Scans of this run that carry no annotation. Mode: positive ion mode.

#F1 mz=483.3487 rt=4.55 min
158.0785:199 162.8920:142 169.1034:142 172.1013:127 183.1485:120 184.0702:167 213.1651:174 227.1505:203 242.1623:120 253.1958:129 319.2444:330 337.2502:375 338.2543:192 355.2632:154 412.2866:999 413.2867:233 414.2761:172 430.2875:167

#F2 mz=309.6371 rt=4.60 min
93.8826:777 97.0991:761 122.1055:999 132.0771:840 156.8891:729 174.9731:761 179.9915:619 201.0680:698 206.8857:619 216.0217:682 217.1105:650 229.2353:571 236.0793:714 258.9458:571 276.9109:602 294.9251:872 307.1668:793 307.2702:745

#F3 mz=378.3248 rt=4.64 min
133.1023:144 146.1192:133 186.2083:126 187.1214:97 196.2044:119 263.9804:160 271.8652:128 272.2572:999 273.2596:207 281.8828:97 286.2734:97 294.0940:112 315.6889:99 316.2849:299 317.2847:92 331.2144:151 338.9160:126 378.3191:391

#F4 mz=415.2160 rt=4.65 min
119.0860:999 120.0884:401 127.0760:467 134.0640:383 135.0815:961 192.1733:439 214.1665:430 235.0963:523 243.7377:560 287.0825:392 292.8946:420 320.8980:401 324.8041:392 331.2124:411 343.2653:476 356.2615:448 360.8563:458 368.8927:430

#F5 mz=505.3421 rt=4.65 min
141.0452:541 147.1185:583 183.0679:569 213.1257:527 235.9754:861 265.1483:555 272.9321:541 298.1566:652 326.1210:638 330.3839:569 332.2231:597 380.8406:527 391.2668:541 416.8430:513 423.1611:638 472.2555:999 486.2847:569 503.3272:638

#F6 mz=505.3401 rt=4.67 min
102.0526:143 203.0897:89 230.2451:95 249.0669:89 263.1698:97 268.0059:95 279.1909:93 296.2555:125 296.2809:87 323.3681:130 370.8461:91 371.3940:87 375.3448:89 415.8648:91 424.1844:95 428.8424:84 503.3350:108 505.3339:999

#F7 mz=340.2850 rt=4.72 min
138.9647:437 157.8171:490 175.9424:455 179.0906:392 183.9002:473 187.1566:553 188.1129:366 226.1139:500 232.8539:392 234.9009:375 260.9030:392 278.9217:428 281.1350:455 290.1165:419 302.1570:366 313.2056:526 329.0185:401 340.2840:999

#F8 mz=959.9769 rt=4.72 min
338.4179:326 448.2971:226 464.0869:240 466.3144:253 466.3520:246 468.3342:226 488.3003:999 489.3088:606 490.3093:353 491.3058:406 510.2750:220 688.4180:340 789.3688:260 823.4077:340 861.4485:240 866.6812:286 870.6323:300 956.6081:233

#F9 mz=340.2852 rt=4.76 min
131.0048:286 181.0497:251 183.1135:335 192.9530:307 198.9471:321 206.8941:286 224.8983:321 234.8949:245 241.0713:300 248.1449:293 262.8568:405 272.8859:412 275.1610:335 290.1199:265 297.0893:280 297.9847:259 302.9182:377 340.2820:999

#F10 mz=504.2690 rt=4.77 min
131.0845:658 244.1475:524 271.1997:500 317.6778:670 319.1543:512 324.2807:536 361.1924:573 382.8769:548 410.1532:487 412.9979:573 420.1344:512 424.8276:463 437.1954:938 438.1152:487 446.1562:560 457.1461:475 486.2480:999 486.3061:500

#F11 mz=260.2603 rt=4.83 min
90.9421:366 98.9739:490 121.0353:392 131.0869:401 150.0861:366 152.9579:446 154.9495:437 178.9284:384 194.9029:446 195.9123:401 198.9294:535 201.0734:428 218.9214:446 235.9540:384 236.9484:419 246.0159:419 254.9714:473 260.2611:999

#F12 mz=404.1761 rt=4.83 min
162.0909:220 232.9299:212 241.2784:180 242.9248:232 248.9101:204 255.1652:196 256.2688:176 272.1899:180 288.0572:268 295.9250:180 296.9181:240 300.2887:999 301.2968:396 343.1970:292 344.3152:276 346.8453:208 379.0301:180 388.2903:192

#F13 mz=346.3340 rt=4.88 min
102.0884:150 103.0940:97 127.1097:95 143.1078:105 147.1306:85 159.1192:97 193.0139:111 195.1086:109 218.9991:87 234.8981:103 274.8907:111 281.9029:91 284.2939:999 285.2910:307 305.8889:113 323.2217:85 326.9297:85 329.3184:87

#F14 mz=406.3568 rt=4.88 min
118.0670:339 163.2020:400 175.0178:527 256.2645:516 260.1168:283 272.0916:278 282.8989:289 289.8932:261 296.2571:272 300.2894:999 302.2887:266 302.8873:300 309.9234:294 329.8853:266 344.3159:682 345.3181:694 367.8762:322 389.2080:266

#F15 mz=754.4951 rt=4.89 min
164.0163:210 259.1649:139 271.0100:135 313.2588:135 340.2781:999 341.2838:266 400.1809:151 437.1895:321 438.1952:305 528.8308:166 548.8398:143 571.8903:170 612.4144:131 616.6942:147 636.7148:139 644.7803:159 750.5521:166 752.6509:218

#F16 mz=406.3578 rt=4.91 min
104.1063:357 114.0943:385 230.2484:307 231.0761:321 250.9794:393 252.2635:307 256.2563:350 271.2886:371 300.2888:999 301.2880:328 310.2204:307 341.2505:335 344.3140:749 345.3180:314 349.1052:314 367.3654:393 370.8580:364 398.2419:314

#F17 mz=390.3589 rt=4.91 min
115.0352:342 171.1167:234 201.0853:303 210.0562:280 222.8275:228 251.1275:228 252.9083:251 258.9570:268 269.2351:251 282.8958:377 284.2892:291 284.8864:257 290.8526:251 312.3795:234 316.9166:234 329.3213:999 372.3533:263 390.3594:651

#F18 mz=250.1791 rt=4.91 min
96.0906:175 102.0507:197 107.0841:210 114.0327:219 130.9345:66 155.1700:22 156.9715:175 172.9637:131 178.9260:123 186.9420:162 192.9754:202 195.0698:105 197.9584:149 198.9311:416 204.9308:259 216.9361:237 220.8013:88 234.9485:999

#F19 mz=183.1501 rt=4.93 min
80.8827:508 88.9502:366 99.0412:458 101.9522:458 111.9565:383 115.9757:400 116.9330:350 124.9755:999 133.9790:508 134.9452:466 139.9514:450 142.9802:858 146.9714:341 149.0670:375 156.9739:375 156.9964:333 172.9532:350 174.9822:341

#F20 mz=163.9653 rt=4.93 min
108.0722:255 110.0684:293 111.0701:398 125.9687:526 133.9812:999 138.0193:323 140.0314:203 140.0832:98 147.9617:443

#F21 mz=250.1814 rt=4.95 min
107.0820:533 126.0178:474 134.9498:229 144.9242:303 158.9237:266 162.0429:481 166.9560:281 174.9784:274 190.9719:318 191.0571:303 196.9187:244 198.9294:429 202.9425:363 216.9384:511 232.9210:311 233.8021:363 234.9483:999 247.0779:266

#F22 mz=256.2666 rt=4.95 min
107.0861:451 121.1055:672 124.0872:672 136.0849:509 136.9442:480 148.0561:490 157.9823:509 173.9302:663 192.9726:480 194.9337:500 212.9226:528 220.0807:500 230.9305:548 231.9385:519 234.9500:701 249.1048:500 252.9544:999 254.2480:644

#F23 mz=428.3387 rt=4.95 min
68.9518:193 119.0524:175 125.0062:182 132.0063:197 135.0845:186 179.1600:146 213.9745:139 245.1433:200 290.8932:142 295.0978:139 300.7623:160 315.9223:200 339.0847:168 339.3118:164 344.8998:197 346.8492:171 370.8732:186 428.3345:999

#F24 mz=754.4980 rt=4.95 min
320.6737:145 339.9753:101 340.2845:999 340.3457:134 341.2809:320 342.2785:148 385.2473:156 437.1923:285 439.2018:129 473.2979:96 552.5366:131 571.1297:172 590.7167:101 603.2399:175 608.3115:161 618.7261:110 624.6623:110 682.0670:126

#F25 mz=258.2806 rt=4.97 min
98.9798:389 116.9630:357 136.1794:380 138.9625:373 153.0219:389 155.9861:357 170.0152:389 175.9109:365 177.1186:365 182.9926:365 184.9944:349 198.9317:373 200.9271:357 212.9189:357 216.9230:999 218.9375:373 230.9308:373 232.8510:373

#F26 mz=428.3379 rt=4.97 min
107.0943:467 109.0607:467 115.0586:510 119.0863:999 129.0545:574 133.0618:414 135.0769:425 149.0888:393 188.0203:435 221.8664:446 225.1461:435 249.0011:435 277.1145:393 279.7596:435 310.2701:478 311.9505:478 330.9011:404 402.9989:584

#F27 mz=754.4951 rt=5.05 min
135.0015:219 232.1291:133 258.8926:111 274.7125:136 309.8111:116 339.8282:111 340.2806:999 340.3820:122 341.2845:191 342.3407:141 346.8711:122 411.2416:116 437.1891:257 438.1949:136 453.1660:113 500.1317:149 579.0898:119 646.3312:108

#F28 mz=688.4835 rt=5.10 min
60.0317:46 113.1548:39 114.0961:36 192.8755:44 209.9693:56 260.1100:46 274.2733:999 275.2761:197 276.2786:37 278.2045:35 296.0992:38 296.2556:102 298.2764:44 340.2772:66 360.3383:39 437.1857:48 469.2814:40 527.1983:45

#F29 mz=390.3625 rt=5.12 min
113.0682:129 124.0383:150 132.1048:160 133.1030:169 143.0601:135 203.2200:135 226.9073:153 226.9462:175 242.9463:150 266.2899:150 267.7779:156 284.2929:523 289.1823:144 311.9117:180 328.2254:141 328.3192:999 329.3223:304 350.3917:171

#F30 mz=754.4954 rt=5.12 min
123.9940:61 145.9939:65 184.0664:127 184.2349:52 240.2269:54 340.2816:999 341.2823:170 367.1857:69 382.8653:60 399.9619:54 437.1916:256 438.1888:90 445.1066:61 508.1792:52 610.7563:61 616.7085:67 625.2383:69 662.3319:55

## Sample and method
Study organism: Bryozoan and Tunicates
Instrument: maXis
Preparation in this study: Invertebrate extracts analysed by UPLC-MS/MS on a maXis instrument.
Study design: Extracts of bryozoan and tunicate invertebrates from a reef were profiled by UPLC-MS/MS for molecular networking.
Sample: method: UPLC-MS/MS, maXis; material: invertebrate extract (bryozoan or tunicate)
Title: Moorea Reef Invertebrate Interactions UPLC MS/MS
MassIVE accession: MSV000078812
